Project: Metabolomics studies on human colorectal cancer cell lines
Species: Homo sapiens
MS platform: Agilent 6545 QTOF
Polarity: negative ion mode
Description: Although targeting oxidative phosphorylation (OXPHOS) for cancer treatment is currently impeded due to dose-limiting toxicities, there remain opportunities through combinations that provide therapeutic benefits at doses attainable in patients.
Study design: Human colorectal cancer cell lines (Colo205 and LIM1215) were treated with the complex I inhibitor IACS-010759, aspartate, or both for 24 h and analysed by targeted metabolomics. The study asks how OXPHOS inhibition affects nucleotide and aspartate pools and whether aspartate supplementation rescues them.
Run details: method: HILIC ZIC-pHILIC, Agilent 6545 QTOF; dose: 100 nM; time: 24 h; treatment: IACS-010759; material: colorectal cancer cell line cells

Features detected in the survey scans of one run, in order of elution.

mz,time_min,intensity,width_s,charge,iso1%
550.768,28.78,3.6e3,3,-,-
317.891,28.78,3.6e3,4,-,-
934.731,28.78,3.6e3,3,-,-
647.820,28.78,3.6e3,5,-,-
743.798,28.78,3.6e3,4,-,-
810.843,28.78,3.5e3,4,-,-
379.931,28.78,3.5e3,31,-,-
959.730,28.78,3.4e3,3,-,-
664.776,28.78,3.3e3,3,-,-
907.747,28.78,3.3e3,3,-,-
438.877,28.78,3.2e3,5,-,-
873.766,28.78,3.1e3,3,-,-
260.938,28.78,2.9e3,5,-,-
733.776,28.78,2.8e3,3,-,-
985.725,28.78,2.5e3,3,-,-
804.772,28.79,1.1e4,3,1,53
233.942,28.79,1.0e4,5,-,-
197.957,28.79,7.0e3,9,-,-
214.914,28.79,6.9e3,5,-,-
803.775,28.79,6.6e3,3,-,-
561.854,28.79,5.6e3,3,-,-
725.795,28.79,5.1e3,4,-,-
908.744,28.79,4.1e3,3,-,-
210.901,28.79,4.1e3,6,-,-
197.974,28.79,3.9e3,9,-,-
900.758,28.79,3.8e3,3,-,-
295.889,28.79,3.6e3,5,-,-
786.763,28.79,3.4e3,3,-,-
199.953,28.79,3.3e3,14,-,-
301.930,28.79,3.2e3,20,-,-
100.934,28.80,9.0e3,6,-,-
115.934,28.80,7.9e3,5,-,-
132.923,28.80,7.3e3,7,-,-
302.928,28.80,6.9e3,10,-,-
178.911,28.80,5.9e3,5,-,-
288.878,28.80,4.4e3,3,-,-
132.938,28.80,3.5e3,8,-,-
178.926,28.80,3.0e3,3,-,-
241.964,28.81,5.8e3,11,-,-
100.946,28.81,5.2e3,5,-,-
306.075,28.81,4.8e3,47,-,-
302.948,28.81,3.5e3,10,-,-
98.956,28.81,2.2e3,3,-,-
242.960,28.82,1.1e4,11,-,-
242.979,28.82,4.9e3,27,-,-
241.982,28.83,3.3e3,14,-,-
86.011,28.83,3.0e3,19,-,-
164.984,28.84,7.7e3,33,-,-
163.987,28.84,3.6e3,57,-,-
254.019,28.87,2.6e3,6,-,-
485.156,28.88,2.4e3,5,-,-
349.872,28.89,2.2e3,8,-,-
411.112,28.90,3.8e3,7,-,-
486.136,28.91,2.2e3,7,-,-
250.976,28.93,4.0e3,10,-,-
293.197,28.93,2.4e3,18,-,-
183.011,28.95,2.7e3,16,-,-
444.995,28.97,3.8e3,16,-,-
334.543,28.97,2.3e3,11,-,-
499.952,28.98,2.2e3,10,-,-
364.915,28.98,2.2e3,7,-,-
247.456,28.99,7.0e3,10,-,-
184.937,28.99,4.5e3,11,-,-
472.944,28.99,3.6e3,14,-,-
111.013,28.99,3.2e3,95,-,-
184.954,28.99,2.5e3,4,-,-
502.839,28.99,2.3e3,15,-,-
137.955,29.00,5.2e3,12,-,-
510.875,29.00,4.4e3,44,-,-
332.902,29.00,3.7e3,22,-,-
326.207,29.00,3.5e3,16,-,-
250.979,29.00,3.5e3,4,-,-
162.956,29.00,3.4e3,11,-,-
541.474,29.00,3.3e3,17,-,-
313.170,29.00,2.2e3,18,-,-
485.132,29.01,9.4e3,16,1,32
155.989,29.01,8.9e3,20,-,-
604.014,29.01,8.4e3,15,1,41
499.148,29.01,7.8e3,21,1,34
513.163,29.01,6.2e3,17,1,33
276.044,29.01,4.7e3,14,-,-
79.958,29.01,4.6e3,28,-,-
156.004,29.01,4.5e3,18,-,-
109.942,29.01,4.0e3,10,-,-
312.192,29.01,4.0e3,9,-,-
398.064,29.01,2.9e3,90,-,-
253.527,29.01,2.8e3,14,-,-
456.854,29.01,2.7e3,13,-,-
288.996,29.01,2.2e3,7,-,-
474.865,29.02,7.3e3,5,-,-
265.151,29.02,3.8e3,22,-,-
352.859,29.02,3.7e3,12,-,-
513.189,29.02,3.3e3,25,-,-
510.901,29.02,2.9e3,4,-,-
471.116,29.02,2.7e3,43,-,-
579.815,29.02,2.6e3,8,-,-
254.001,29.02,2.4e3,14,-,-
327.182,29.02,2.3e3,20,-,-
640.829,29.02,2.2e3,12,-,-
163.051,29.02,2.2e3,17,-,-
561.860,29.02,2.2e3,20,-,-
527.067,29.04,6.4e3,13,-,-
343.056,29.04,3.8e3,30,-,-
274.881,29.04,3.4e3,14,-,-
653.083,29.04,2.3e3,16,-,-
577.819,29.04,2.2e3,7,-,-
412.824,29.04,2.2e3,6,-,-
233.039,29.05,4.2e3,48,-,-
439.898,29.05,4.0e3,12,-,-
335.037,29.05,3.9e3,11,2,44
121.043,29.05,3.5e3,103,-,-
364.895,29.05,3.2e3,5,-,-
189.048,29.05,2.5e3,3,-,-
164.051,29.06,8.8e3,38,-,-
251.049,29.06,4.9e3,49,-,-
260.920,29.06,2.3e3,11,-,-
254.018,29.07,3.5e3,7,-,-
209.009,29.07,2.9e3,24,-,-
355.080,29.07,2.8e3,15,-,-
178.911,29.07,2.2e3,7,-,-
440.895,29.08,6.6e3,8,-,-
165.036,29.09,6.1e3,99,-,-
208.042,29.09,5.8e3,102,-,-
671.094,29.09,3.4e3,59,-,-
239.158,29.09,2.3e3,30,-,-
121.029,29.11,6.5e3,57,-,-
669.109,29.11,2.3e3,14,-,-
254.001,29.15,3.6e3,4,-,-
626.112,29.16,2.2e3,11,-,-
635.108,29.19,2.2e3,6,-,-
338.903,29.22,2.2e3,5,-,-
269.012,29.24,2.6e3,34,-,-
345.043,29.24,2.5e3,28,-,-
166.070,29.24,2.3e3,35,-,-
331.000,29.25,3.9e3,40,-,-
328.924,29.27,6.0e3,91,-,-
328.945,29.31,3.4e3,90,-,-
280.903,29.31,2.3e3,9,-,-
485.876,29.31,2.2e3,13,-,-
238.127,29.31,2.2e3,26,-,-
494.992,29.32,5.6e3,5,-,-
444.994,29.32,5.0e3,9,-,-
165.018,29.33,8.2e3,103,-,-
418.098,29.33,5.2e3,5,-,-
335.035,29.33,4.5e3,16,-,-
183.012,29.33,3.6e3,10,-,-
426.079,29.33,2.7e3,19,-,-
327.184,29.33,2.2e3,14,-,-
265.149,29.34,4.9e3,70,-,-
223.188,29.34,2.4e3,13,-,-
626.114,29.34,2.2e3,6,-,-
257.925,29.35,3.9e3,35,-,-
355.077,29.35,3.4e3,22,-,-
486.133,29.35,2.3e3,11,-,-
293.197,29.35,2.2e3,6,-,-
560.899,29.36,4.0e3,18,-,-
239.159,29.36,2.3e3,5,-,-
485.157,29.37,3.6e3,21,-,-
254.000,29.37,3.3e3,14,-,-
472.117,29.37,2.4e3,9,-,-
174.955,29.37,2.3e3,10,-,-
344.061,29.38,5.3e3,48,-,-
335.056,29.38,2.7e3,16,-,-
78.968,29.38,2.2e3,11,-,-
358.880,29.40,2.9e3,91,-,-
298.155,29.40,2.4e3,12,-,-
253.528,29.40,2.4e3,7,-,-
339.220,29.41,8.2e3,93,-,-
474.841,29.41,5.1e3,10,-,-
396.888,29.41,4.6e3,14,-,-
499.172,29.41,4.2e3,6,-,-
437.089,29.41,3.8e3,75,-,-
604.139,29.41,3.3e3,10,-,-
343.056,29.41,2.9e3,65,-,-
617.103,29.41,2.6e3,19,2,61
500.149,29.41,2.6e3,18,-,-
276.065,29.41,2.5e3,7,-,-
189.047,29.41,2.3e3,5,-,-
326.187,29.42,6.4e3,35,-,-
414.875,29.42,4.7e3,10,-,-
189.032,29.42,4.2e3,66,-,-
347.124,29.42,3.5e3,39,-,-
604.044,29.42,3.3e3,7,-,-
326.208,29.42,3.2e3,7,-,-
332.902,29.42,3.0e3,20,-,-
472.966,29.42,2.4e3,7,-,-
88.988,29.42,2.2e3,16,-,-
436.109,29.43,1.1e4,22,-,-
135.945,29.43,9.1e3,11,-,-
397.083,29.43,5.8e3,76,-,-
135.960,29.43,4.6e3,6,-,-
137.940,29.43,4.0e3,10,-,-
232.943,29.43,3.2e3,15,-,-
517.852,29.43,3.2e3,11,-,-
398.866,29.43,3.1e3,9,-,-
411.111,29.43,2.9e3,9,-,-
173.957,29.43,2.5e3,9,-,-
543.846,29.43,2.3e3,15,-,-
254.019,29.44,3.8e3,7,-,-
395.868,29.44,2.9e3,9,-,-
